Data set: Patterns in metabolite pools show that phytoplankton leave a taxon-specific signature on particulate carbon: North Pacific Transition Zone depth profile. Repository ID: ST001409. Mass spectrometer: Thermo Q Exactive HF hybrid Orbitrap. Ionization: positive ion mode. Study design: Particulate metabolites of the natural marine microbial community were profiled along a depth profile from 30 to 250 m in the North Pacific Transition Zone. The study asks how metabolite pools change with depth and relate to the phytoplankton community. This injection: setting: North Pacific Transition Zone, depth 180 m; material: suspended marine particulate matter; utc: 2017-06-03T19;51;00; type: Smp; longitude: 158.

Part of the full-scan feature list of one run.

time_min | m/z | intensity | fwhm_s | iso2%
5.35 | 406.223 | 3.5e4 | 15 | -
5.37 | 173.129 | 3.1e4 | 14 | -
5.37 | 97.065 | 2.9e4 | 8 | -
5.38 | 487.654 | 1.0e5 | 20 | -
5.38 | 196.116 | 7.9e4 | 18 | -
5.38 | 283.283 | 7.4e4 | 251 | -
5.38 | 366.210 | 4.7e4 | 26 | -
5.38 | 136.076 | 4.4e4 | 61 | -
5.38 | 115.051 | 4.2e4 | 40 | -
5.38 | 301.176 | 4.2e4 | 79 | -
5.38 | 342.218 | 3.4e4 | 20 | -
5.38 | 234.134 | 3.4e4 | 12 | -
5.38 | 399.395 | 3.2e4 | 16 | -
5.38 | 107.050 | 3.1e4 | 5 | -
5.40 | 215.106 | 1.3e5 | 15 | -
5.40 | 266.223 | 8.4e4 | 434 | -
5.40 | 741.231 | 6.9e4 | 18 | -
5.40 | 615.120 | 6.6e4 | 14 | -
5.40 | 313.044 | 5.8e4 | 209 | -
5.40 | 302.139 | 5.5e4 | 70 | -
5.40 | 284.295 | 3.8e4 | 21 | -
5.40 | 162.066 | 3.2e4 | 10 | -
5.40 | 164.107 | 2.9e4 | 10 | -
5.40 | 113.035 | 2.8e4 | 9 | -
5.41 | 197.122 | 8.2e4 | 21 | -
5.41 | 404.032 | 5.8e4 | 9 | -
5.41 | 222.149 | 5.4e4 | 189 | -
5.41 | 226.108 | 4.7e4 | 44 | -
5.41 | 126.086 | 4.5e4 | 94 | -
5.41 | 569.213 | 3.8e4 | 12 | -
5.41 | 397.233 | 3.5e4 | 21 | -
5.41 | 177.102 | 3.3e4 | 18 | -
5.41 | 492.324 | 3.0e4 | 5 | -
5.41 | 120.091 | 2.7e4 | 13 | -
5.43 | 300.192 | 1.1e5 | 138 | -
5.43 | 336.181 | 1.0e5 | 294 | -
5.43 | 198.113 | 8.7e4 | 166 | -
5.43 | 107.967 | 5.6e4 | 15 | -
5.43 | 179.118 | 5.0e4 | 177 | -
5.43 | 593.699 | 3.6e4 | 24 | -
